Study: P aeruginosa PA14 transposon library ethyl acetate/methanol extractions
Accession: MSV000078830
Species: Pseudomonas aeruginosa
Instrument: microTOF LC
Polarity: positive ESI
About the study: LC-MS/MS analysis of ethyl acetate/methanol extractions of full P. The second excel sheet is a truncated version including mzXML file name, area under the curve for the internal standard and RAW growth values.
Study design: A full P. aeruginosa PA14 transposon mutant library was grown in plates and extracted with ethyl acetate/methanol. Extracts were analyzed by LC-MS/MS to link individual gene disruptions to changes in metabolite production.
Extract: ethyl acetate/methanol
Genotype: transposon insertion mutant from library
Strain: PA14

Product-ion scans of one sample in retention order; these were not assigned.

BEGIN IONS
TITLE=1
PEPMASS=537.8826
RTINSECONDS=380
529.4055 62
508.4254 92
483.2204 60
473.3095 58
449.3125 55
433.0730 88
427.3089 48
413.2750 75
385.8599 50
380.7559 83
349.1760 50
333.2002 55
221.1389 52
177.1098 100
156.0806 48
83.0832 83
END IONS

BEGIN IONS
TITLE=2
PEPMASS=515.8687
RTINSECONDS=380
513.2659 47
481.2747 43
443.2799 100
411.1138 47
312.1581 57
300.9538 51
289.1624 51
178.1260 49
144.0734 65
133.0830 59
45.0259 75
END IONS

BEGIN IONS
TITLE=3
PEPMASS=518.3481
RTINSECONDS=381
518.3430 100
515.3770 4
485.3379 4
478.3003 3
474.8217 3
452.8317 4
317.2801 4
314.1655 3
290.1710 3
258.1428 5
239.1599 3
151.0334 5
147.1111 4
144.0809 4
123.1148 3
115.0611 4
102.0633 4
89.0607 3
END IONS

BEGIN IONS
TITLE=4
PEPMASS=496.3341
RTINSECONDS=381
496.3306 100
376.2045 6
373.2186 6
355.9737 5
342.2544 8
333.1998 6
310.1900 8
244.1338 8
194.1848 8
END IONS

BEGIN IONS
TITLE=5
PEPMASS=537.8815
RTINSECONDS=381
531.6071 32
520.3511 60
437.8342 100
429.3003 42
368.3337 32
341.1704 48
333.2231 48
302.1710 47
289.1729 40
211.0943 50
177.1149 32
169.0816 55
144.0809 40
117.0731 35
112.0522 63
END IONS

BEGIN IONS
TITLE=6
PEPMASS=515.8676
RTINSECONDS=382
479.2348 34
455.3581 35
429.2739 35
392.1200 37
375.1914 29
327.1655 38
325.1970 33
293.2082 32
275.2555 57
260.1511 49
258.2555 62
257.2468 100
248.1539 30
239.2339 37
207.1767 30
205.1541 35
175.0933 35
119.1026 43
END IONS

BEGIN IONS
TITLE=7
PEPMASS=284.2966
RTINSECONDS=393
284.2968 100
282.1612 23
280.3112 10
266.1274 12
226.0974 32
202.0804 10
199.0923 10
188.0644 11
186.0563 70
184.0964 10
183.0773 13
175.0661 18
149.1253 10
135.0776 11
125.0606 10
105.0472 12
88.0712 17
83.0833 12
END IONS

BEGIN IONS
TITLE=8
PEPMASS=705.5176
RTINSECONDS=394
705.5099 100
700.0333 4
677.2191 3
459.2714 3
381.3040 3
349.0099 3
340.2889 3
314.2003 8
313.3499 3
289.1520 3
144.0813 3
END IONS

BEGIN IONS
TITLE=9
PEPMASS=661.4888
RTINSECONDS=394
661.4835 100
659.3287 20
574.7614 7
556.0891 5
381.2982 12
375.2665 6
354.9412 7
303.1698 7
301.1270 7
256.1606 7
247.0513 8
223.1152 7
179.0548 10
END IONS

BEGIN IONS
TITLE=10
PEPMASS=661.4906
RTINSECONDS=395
661.4881 100
659.3199 14
524.4462 4
400.2789 3
315.2293 4
302.2715 3
286.1790 3
219.1815 4
END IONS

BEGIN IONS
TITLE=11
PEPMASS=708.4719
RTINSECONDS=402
708.4662 100
705.4891 13
689.9827 11
619.0727 13
439.1956 9
378.2161 11
377.2576 9
376.3034 14
366.1716 9
300.2461 9
283.1670 11
272.2059 10
265.1641 16
205.0354 13
177.1064 15
169.1893 18
133.0877 14
89.0607 12
END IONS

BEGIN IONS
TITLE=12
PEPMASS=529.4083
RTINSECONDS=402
529.4034 100
387.2755 8
327.3039 8
288.1332 9
219.0677 11
211.0850 10
END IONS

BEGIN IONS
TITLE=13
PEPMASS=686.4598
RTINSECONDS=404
686.4554 100
684.4344 7
567.3564 7
482.2390 6
421.2422 8
394.2049 6
327.2228 6
260.1639 6
257.1194 6
208.2145 5
161.1212 5
144.0794 8
133.0827 7
124.0799 8
115.0746 6
113.0596 6
89.0573 13
73.0197 6
END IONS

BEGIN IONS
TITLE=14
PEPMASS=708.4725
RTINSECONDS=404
708.4677 100
611.3096 7
503.8068 8
460.3220 7
401.2855 6
393.2184 5
283.1989 7
260.1639 5
243.1386 7
188.0955 6
179.0797 8
177.1096 8
166.0943 24
155.0943 7
144.0712 6
124.0854 11
97.0960 7
85.0995 7
END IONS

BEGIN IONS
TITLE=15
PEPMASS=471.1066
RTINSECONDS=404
469.3428 8
468.2190 10
384.0581 8
368.3561 20
329.3247 8
328.3075 7
325.1966 9
301.0083 9
296.0196 8
288.0208 8
286.0378 6
208.0766 8
184.9529 8
173.1167 9
172.1164 100
128.1398 11
116.0510 22
80.0551 11
END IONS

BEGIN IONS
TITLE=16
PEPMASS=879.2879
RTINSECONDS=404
475.0957 2
474.1031 7
473.1015 45
472.1036 23
471.1053 100
286.0345 4
172.1163 19
128.1418 2
116.0536 9
END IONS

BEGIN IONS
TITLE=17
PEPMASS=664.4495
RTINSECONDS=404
664.4418 100
580.8571 4
551.3263 9
495.2901 3
337.1437 5
333.1761 5
297.1283 3
283.2310 4
265.1638 3
261.1725 3
199.0826 3
188.0955 4
177.1068 4
175.0931 4
166.0943 5
133.0868 4
91.0688 5
80.0551 6
END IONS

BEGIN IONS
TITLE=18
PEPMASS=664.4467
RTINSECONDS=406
664.4380 100
596.3057 3
551.3641 3
508.7697 3
495.2647 3
441.3221 3
439.1883 3
393.2188 3
333.1967 4
309.2029 3
271.1448 3
265.1641 4
232.1249 4
179.1310 3
177.1064 9
166.0945 3
144.0732 3
89.0596 10
END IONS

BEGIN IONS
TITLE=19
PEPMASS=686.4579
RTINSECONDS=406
686.4514 100
637.8798 4
563.8099 3
523.2485 3
506.5580 4
479.2486 3
435.2106 3
416.2601 3
321.1292 4
247.2109 4
221.1259 3
210.1784 3
199.0918 3
166.0902 5
133.0874 7
99.0402 3
89.0607 8
80.0552 4
END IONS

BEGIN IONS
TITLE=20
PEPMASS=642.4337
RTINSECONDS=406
642.4269 100
640.4029 5
639.5275 3
624.1421 3
543.3102 3
437.2475 3
388.4555 3
377.2103 4
342.3369 3
333.1919 5
235.1158 3
177.1091 6
166.0945 4
155.0865 3
144.0741 7
128.0358 3
120.0924 3
91.0628 4
END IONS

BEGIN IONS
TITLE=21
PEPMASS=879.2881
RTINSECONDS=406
475.0975 2
474.1040 7
473.0998 42
472.1061 18
471.1042 100
286.0322 3
173.1152 2
172.1156 17
116.0532 6
END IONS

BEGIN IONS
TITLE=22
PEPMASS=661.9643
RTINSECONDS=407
637.7188 30
552.3171 30
551.3327 51
507.3760 29
501.3495 39
495.2617 67
471.3378 34
465.2680 29
375.1941 49
221.1331 30
188.0957 34
177.1183 50
166.0863 98
163.0364 42
157.0853 26
144.0732 100
133.0828 36
124.0823 28
END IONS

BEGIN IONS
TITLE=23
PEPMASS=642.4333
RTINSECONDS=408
642.4262 100
624.3186 2
613.3146 2
594.9070 2
469.3384 1
463.2410 2
421.2366 2
349.1882 2
333.1976 2
286.1788 1
221.1391 2
177.1127 3
166.0867 1
155.0948 1
144.0735 4
133.0867 3
130.8425 1
89.0548 1
END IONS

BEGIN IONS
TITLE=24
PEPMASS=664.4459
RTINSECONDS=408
664.4367 100
611.2958 3
555.9083 3
551.3325 7
495.2613 10
482.2685 3
439.2010 3
383.1429 4
353.1539 3
349.1882 3
331.1675 2
311.2918 3
221.1363 2
188.0999 3
177.1068 6
175.0937 3
144.0735 3
133.0831 5
END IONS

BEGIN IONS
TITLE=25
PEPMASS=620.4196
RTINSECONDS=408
620.4158 100
617.4095 1
613.3655 2
549.2258 1
521.5742 2
479.2357 2
463.2968 1
443.8018 2
421.2350 2
377.2073 2
310.1907 1
290.1933 1
286.1905 1
221.1457 2
177.1153 2
166.0867 2
144.0735 2
102.0700 3
END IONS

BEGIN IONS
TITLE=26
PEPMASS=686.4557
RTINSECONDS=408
686.4512 100
642.3967 7
627.8912 4
627.4441 5
620.4069 7
425.2826 5
362.3161 6
351.1682 7
312.7555 6
286.2037 7
243.1195 5
221.1676 6
177.1238 6
168.1053 11
97.1026 8
END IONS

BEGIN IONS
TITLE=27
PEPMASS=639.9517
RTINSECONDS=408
606.8754 31
598.9872 28
581.9348 35
510.9297 28
483.3749 28
421.2499 27
413.3012 41
377.2182 58
333.1878 28
239.1308 31
188.0961 37
177.1117 74
166.0927 100
144.0812 61
133.0757 36
124.0858 35
89.0585 54
85.0998 36
END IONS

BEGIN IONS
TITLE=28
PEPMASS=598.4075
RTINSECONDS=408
598.3993 100
596.2951 12
497.2872 3
479.2497 2
475.2950 3
421.2472 5
396.3859 2
270.1806 2
260.1648 2
259.9386 2
222.1355 2
188.1150 3
177.1048 4
167.1398 2
166.0920 4
138.0029 3
133.0831 3
107.0689 2
END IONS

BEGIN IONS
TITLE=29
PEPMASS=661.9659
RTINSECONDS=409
607.3858 29
552.3176 31
551.3333 58
495.2721 47
473.1158 28
439.2008 100
388.4187 35
350.3565 25
307.1112 29
258.1536 27
249.1595 26
199.1102 27
197.0827 33
188.1048 71
177.1102 57
166.0867 28
133.0831 39
89.0548 48
END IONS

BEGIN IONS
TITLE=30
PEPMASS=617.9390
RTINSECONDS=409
552.5919 41
459.1891 31
452.7919 26
443.2693 41
391.2881 36
359.0960 27
347.1782 44
306.1513 26
189.1115 41
188.1021 72
177.1110 59
175.1021 31
166.0867 28
144.0779 31
133.0831 100
117.1078 30
89.0548 75
85.0998 31
END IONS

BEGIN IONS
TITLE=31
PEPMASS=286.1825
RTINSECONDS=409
286.1844 100
284.3319 14
254.1100 14
225.8943 15
202.0893 36
201.0758 10
200.0644 11
199.0562 10
188.0676 36
186.0563 94
175.0629 67
172.0872 11
162.0535 10
159.0732 10
147.0710 15
146.0696 11
131.0614 13
104.0435 16
END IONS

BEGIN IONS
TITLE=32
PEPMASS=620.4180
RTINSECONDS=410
620.4119 100
583.4398 1
576.3889 1
513.3505 1
480.2386 1
377.2088 1
337.0846 1
333.1873 2
289.1590 1
243.1184 1
221.1584 1
188.1039 2
167.0895 1
166.0865 2
144.0766 3
133.0825 2
124.0781 1
89.0579 4
END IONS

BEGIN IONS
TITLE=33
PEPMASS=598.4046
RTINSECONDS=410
598.3975 100
596.2834 4
546.0162 1
487.2903 1
414.2846 1
413.2863 1
396.3799 1
379.7103 1
377.1931 1
287.1379 1
284.0679 1
261.1542 1
210.1224 1
177.1080 2
166.0858 1
144.0770 1
140.1219 1
124.0781 1
END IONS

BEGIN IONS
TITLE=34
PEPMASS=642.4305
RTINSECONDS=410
642.4268 100
616.5994 3
615.6027 3
610.4894 2
598.3917 2
579.0602 2
536.0679 2
443.2916 4
339.2061 2
317.1317 2
286.1775 4
250.1755 2
222.1439 2
186.0899 2
144.0798 3
135.0826 2
133.0898 3
71.0827 2
END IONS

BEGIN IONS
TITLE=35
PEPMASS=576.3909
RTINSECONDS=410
576.3835 100
574.3655 1
493.9259 2
443.3050 1
403.1256 1
333.1813 2
284.1754 1
259.1672 1
189.1632 2
188.0952 2
177.1144 2
175.0928 1
166.0941 2
144.0747 5
133.0825 2
111.1142 1
89.0562 4
85.0993 2
END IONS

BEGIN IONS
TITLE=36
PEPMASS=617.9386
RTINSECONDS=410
557.4355 37
518.3596 37
499.3466 43
437.5130 37
421.2330 81
419.2274 43
377.2158 73
361.1869 67
289.1287 40
221.1381 100
177.1099 72
166.0920 79
145.0768 47
139.8579 35
117.0935 41
89.0561 72
87.0567 42
85.0935 37
END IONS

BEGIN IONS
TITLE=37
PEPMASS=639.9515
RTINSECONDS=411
638.0229 22
611.3086 25
542.3435 21
502.3049 22
437.2197 29
421.2415 20
384.2574 20
363.1763 24
339.3705 32
335.1448 23
311.2903 22
305.7150 21
230.1764 18
177.1060 100
166.0902 41
142.9504 23
133.0868 69
89.0577 44
END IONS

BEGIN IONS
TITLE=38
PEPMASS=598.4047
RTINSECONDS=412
596.2818 100
579.6566 42
557.4226 29
423.2440 25
422.3397 25
421.2385 53
419.2279 29
377.2675 32
375.2014 31
227.1876 27
211.1115 27
182.1454 31
177.1111 25
166.0853 78
161.1365 28
133.0820 78
112.0447 31
89.0541 32
END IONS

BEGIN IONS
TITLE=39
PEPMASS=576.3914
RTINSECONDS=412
576.3837 100
574.3922 2
507.2581 1
445.2112 1
421.2401 1
420.2203 2
375.2014 2
324.2761 2
319.2909 2
312.2008 1
239.1288 1
178.1162 2
177.1138 2
159.0960 2
155.1015 1
144.0731 5
116.0127 2
89.0601 1
END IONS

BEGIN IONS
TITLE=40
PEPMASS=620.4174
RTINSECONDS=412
620.4095 100
617.4365 5
611.6533 4
552.2877 5
521.3953 4
520.4933 4
455.3280 6
421.2475 4
311.9081 8
184.1207 4
177.1732 5
144.0723 8
135.0007 4
END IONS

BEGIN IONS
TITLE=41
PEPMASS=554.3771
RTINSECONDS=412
554.3688 100
551.3784 2
550.6152 2
507.2868 1
487.9925 2
486.3464 1
475.3466 1
472.4189 2
415.2828 1
384.4060 1
295.1524 2
290.3646 2
282.8757 2
243.1175 1
221.1373 2
217.1085 1
166.0853 2
122.0625 2
END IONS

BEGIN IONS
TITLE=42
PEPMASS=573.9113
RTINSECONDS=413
527.3796 42
421.2259 57
389.6853 52
371.2978 42
369.6660 45
305.8923 68
305.2238 49
299.0526 38
297.0279 42
291.9525 46
290.1583 38
289.1494 58
221.1373 55
188.0945 38
177.1131 100
166.0935 46
144.0723 46
133.0820 51
END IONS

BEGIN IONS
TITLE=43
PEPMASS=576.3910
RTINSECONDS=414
576.3835 100
573.3571 1
487.3190 1
469.4332 1
463.2392 1
458.2317 1
421.2289 1
375.2412 1
365.7320 1
338.9482 1
175.1014 1
166.0896 1
153.1713 1
144.0777 1
133.0856 1
101.0226 1
97.1022 1
89.0605 2
END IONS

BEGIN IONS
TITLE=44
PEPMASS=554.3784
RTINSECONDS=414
554.3724 100
552.4022 1
551.6282 2
550.6299 2
487.9946 1
423.3377 1
367.2085 1
334.1940 1
331.1778 1
298.3584 1
274.1334 1
166.0942 1
144.0771 1
133.0918 1
122.0630 1
89.0566 1
87.0449 1
85.0994 1
END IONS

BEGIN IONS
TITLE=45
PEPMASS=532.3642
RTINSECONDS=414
532.3571 100
529.4082 3
529.2954 2
481.2453 2
377.2154 3
353.8356 2
350.3074 2
333.2458 2
333.1643 2
283.1772 2
275.0840 2
265.1221 2
223.1142 2
220.1820 3
217.0906 3
177.1117 2
169.1973 2
144.0806 2
END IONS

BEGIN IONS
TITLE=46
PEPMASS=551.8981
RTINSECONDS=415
534.2990 62
525.2802 56
491.5211 43
486.3486 35
419.2297 38
370.1335 41
333.1876 60
298.3517 75
286.1885 41
273.1600 41
271.1549 62
263.1435 76
259.1264 35
221.1288 38
178.1170 43
177.1146 49
144.0730 63
85.0994 100
END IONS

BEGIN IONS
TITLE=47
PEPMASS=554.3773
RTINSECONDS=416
554.3724 100
552.6513 2
551.6256 3
551.4031 2
513.4113 2
494.5097 2
428.3248 2
420.2634 2
377.2133 2
298.3393 2
288.1990 2
286.2007 2
250.1669 2
199.0924 2
177.1130 4
144.0737 3
115.0751 2
89.0609 2
END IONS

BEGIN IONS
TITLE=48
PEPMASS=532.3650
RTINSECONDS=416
532.3613 100
529.4681 2
525.2805 1
507.2915 1
453.3893 1
446.2380 1
297.3053 2
289.1499 2
245.1215 1
237.1146 1
232.0868 1
229.1442 2
221.1393 1
201.1302 1
188.0700 2
144.0766 3
133.0832 2
85.1057 2
END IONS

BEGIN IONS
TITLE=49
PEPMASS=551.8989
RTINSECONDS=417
550.2874 66
529.3478 46
457.3202 61
456.3392 61
435.2253 93
386.2864 78
377.1979 80
298.3613 71
286.1683 49
260.1650 66
221.1393 100
193.1210 61
85.0998 51
END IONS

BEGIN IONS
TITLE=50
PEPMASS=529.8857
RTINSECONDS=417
527.4284 83
526.3311 67
525.2787 67
523.2646 67
477.3264 77
455.3186 67
419.2187 50
401.2105 62
388.3688 85
357.2506 58
333.1926 100
283.2108 60
273.2067 67
229.1635 65
217.1104 60
177.1748 55
176.1074 65
133.0832 65
END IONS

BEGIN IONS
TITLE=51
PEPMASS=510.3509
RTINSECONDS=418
508.7829 46
507.3144 90
484.4665 46
481.2590 44
472.1713 46
470.4140 67
468.1908 46
426.3592 44
423.2588 83
421.2286 48
305.1470 50
277.8712 54
214.1143 48
161.1371 48
130.0848 63
124.0924 56
89.0544 90
80.0493 100
END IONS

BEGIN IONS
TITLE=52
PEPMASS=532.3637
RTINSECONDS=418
525.3197 70
508.2367 87
393.3569 80
341.3226 80
333.1873 77
161.1129 97
124.9530 83
70.9968 100
END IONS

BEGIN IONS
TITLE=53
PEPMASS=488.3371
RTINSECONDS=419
488.3356 100
486.3942 12
485.3442 7
479.2475 9
469.3777 6
441.2943 9
407.3729 5
377.2552 6
369.2019 7
357.0921 5
287.1488 6
229.1719 5
200.0999 6
170.0938 8
137.1276 6
133.0825 10
118.0819 5
111.0421 12
END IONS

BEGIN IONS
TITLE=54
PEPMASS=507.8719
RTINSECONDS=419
505.3427 56
497.2749 42
482.2663 44
460.4582 67
399.1936 60
375.2029 53
354.2671 60
333.1835 100
331.1776 44
322.7411 78
305.1470 60
292.2587 53
221.1855 82
144.0771 82
133.0859 71
89.0605 51
END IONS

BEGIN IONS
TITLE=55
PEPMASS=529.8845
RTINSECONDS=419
527.4109 56
513.4807 64
483.2466 56
410.0403 61
393.3063 64
362.2053 64
283.2414 67
221.1287 75
171.1012 89
131.0827 100
END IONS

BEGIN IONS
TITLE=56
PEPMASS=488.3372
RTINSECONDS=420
486.5023 81
481.2584 100
449.2292 68
377.2052 81
373.2049 68
361.1921 76
333.1753 92
305.1354 54
221.1378 92
218.1622 65
177.0803 57
131.0606 73
END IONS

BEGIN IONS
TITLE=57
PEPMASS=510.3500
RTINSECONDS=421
510.3424 100
507.3311 8
502.3472 10
494.5064 8
424.0060 14
273.1312 10
206.0948 7
185.0738 11
172.9653 10
END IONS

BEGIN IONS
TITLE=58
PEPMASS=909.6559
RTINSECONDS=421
909.6436 100
577.5115 2
565.2314 2
537.3976 3
524.3115 2
385.3573 2
351.2259 2
342.3593 3
315.2312 3
311.2113 3
286.1892 2
253.2901 3
250.1778 2
248.2433 3
247.1098 2
246.1368 3
244.1696 7
156.1833 2
END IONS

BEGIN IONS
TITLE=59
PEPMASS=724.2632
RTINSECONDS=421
686.4410 22
686.2308 4
685.4354 100
685.2284 8
684.2345 4
683.2296 28
667.1947 3
607.3853 4
551.3268 2
495.2575 4
END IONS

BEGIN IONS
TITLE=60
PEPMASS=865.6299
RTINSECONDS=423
865.6255 100
862.5833 2
532.8666 2
532.3558 2
475.3918 3
471.0990 2
315.3193 3
285.2628 2
227.2085 2
222.1448 3
221.1295 2
216.9223 2
203.1507 2
201.1389 3
199.1208 5
198.0920 2
197.0646 2
86.0963 3
END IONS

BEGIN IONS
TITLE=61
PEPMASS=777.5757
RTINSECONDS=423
777.5740 100
641.4594 2
638.3475 3
620.9780 2
575.3871 2
497.2767 2
479.0400 1
476.3512 2
445.3215 4
444.8018 12
444.3073 27
443.3336 1
439.2897 4
286.1678 2
171.0601 2
117.1491 3
113.1277 2
89.0548 2
END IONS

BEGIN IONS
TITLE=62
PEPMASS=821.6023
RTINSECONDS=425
821.5937 100
720.4155 2
685.4480 2
551.4232 2
526.5055 3
495.2744 2
429.2479 3
417.3406 2
373.2066 2
347.2728 3
319.1338 3
178.1175 2
162.1344 3
161.1088 2
160.0714 4
158.1498 3
158.0937 11
117.0939 2
END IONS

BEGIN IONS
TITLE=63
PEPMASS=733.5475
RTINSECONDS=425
733.5459 100
690.4522 1
688.4643 1
665.4919 1
663.4546 1
658.1785 1
607.8801 2
543.3405 1
495.2602 1
473.0875 1
400.7885 2
395.3202 1
393.3329 1
384.1463 1
382.2996 1
175.1019 2
167.0325 1
135.0905 1
END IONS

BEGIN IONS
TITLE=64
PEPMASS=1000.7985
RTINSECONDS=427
665.4578 10
664.4543 40
663.4525 100
609.4005 5
608.3916 29
607.3884 82
553.3301 3
552.3283 21
551.3255 59
497.2648 3
496.2677 24
495.2639 69
440.2079 3
439.1996 9
END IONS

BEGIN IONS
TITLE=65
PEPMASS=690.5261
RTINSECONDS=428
690.5174 100
688.6757 2
688.4414 19
688.3165 2
687.8315 2
687.4364 27
686.4362 19
685.4214 5
656.6727 2
539.4382 2
537.4119 5
431.2561 2
137.0903 2
123.1145 1
END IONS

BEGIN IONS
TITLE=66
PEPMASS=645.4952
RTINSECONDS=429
645.4898 100
643.6121 1
643.4810 1
642.4383 1
537.4117 1
535.8909 1
528.7144 1
487.2060 1
439.2079 1
316.6891 1
195.9559 1
172.1282 1
133.0825 1
90.0618 1
END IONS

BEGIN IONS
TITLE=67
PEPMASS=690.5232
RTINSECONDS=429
690.5193 100
688.4396 7
688.1570 5
687.4462 49
687.0217 2
686.4293 37
685.4257 4
670.9268 5
639.7469 4
611.9391 4
551.4960 3
447.4212 5
END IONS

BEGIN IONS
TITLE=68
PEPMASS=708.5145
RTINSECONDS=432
664.4517 22
663.4553 20
609.3912 15
608.3879 27
607.3822 74
590.2506 10
552.3398 16
551.3250 85
497.2834 10
496.2567 20
495.2646 100
440.2113 17
439.1997 43
385.1584 8
384.1458 9
383.1289 16
308.0718 8
257.0276 9
END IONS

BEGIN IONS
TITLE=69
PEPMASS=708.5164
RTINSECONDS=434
705.4796 11
664.4559 16
663.4531 40
609.4082 14
608.3907 57
607.3934 77
558.9013 11
553.3313 9
552.3271 23
551.3232 100
538.4180 7
537.4127 8
496.2641 43
495.2657 97
440.2097 13
439.1983 66
384.1207 8
383.1334 30
END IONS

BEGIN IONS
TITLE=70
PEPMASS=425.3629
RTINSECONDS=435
425.3589 100
423.3250 45
407.2955 3
379.2646 3
365.2333 4
239.1107 3
121.1004 5
END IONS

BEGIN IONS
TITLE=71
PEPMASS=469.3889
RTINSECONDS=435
469.3847 100
467.3728 5
428.2974 9
314.1883 8
314.0753 5
313.0821 6
311.2914 12
298.9885 8
285.9259 5
266.0888 6
240.0776 5
172.1148 9
144.1116 9
116.0547 15
86.1081 5
END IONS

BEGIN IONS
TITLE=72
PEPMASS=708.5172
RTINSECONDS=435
705.8282 7
705.5234 8
664.4556 23
663.4452 29
609.3895 13
608.3854 42
607.3877 100
552.3233 20
551.3226 83
537.3840 7
496.2616 25
495.2598 100
440.2045 22
439.2052 27
383.1274 12
327.0579 7
306.7534 9
215.1328 7
END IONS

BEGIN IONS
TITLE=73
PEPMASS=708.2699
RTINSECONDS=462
670.2293 14
669.2333 42
668.2430 36
667.2313 100
651.2111 21
507.1895 10
445.0346 10
433.1212 14
422.9976 10
415.1035 15
409.0648 10
385.0755 14
383.0904 10
333.0574 9
321.1521 8
241.1849 10
213.1273 8
148.1256 13
END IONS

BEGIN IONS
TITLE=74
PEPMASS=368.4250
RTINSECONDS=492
368.4227 100
284.2810 4
END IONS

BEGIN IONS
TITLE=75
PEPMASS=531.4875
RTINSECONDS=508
531.4852 100
529.4236 6
528.5253 9
481.4699 5
450.2582 6
344.8299 5
329.2441 6
300.2351 6
274.1761 8
226.9489 14
216.9971 7
168.0141 7
163.1422 8
143.0117 6
125.9385 6
END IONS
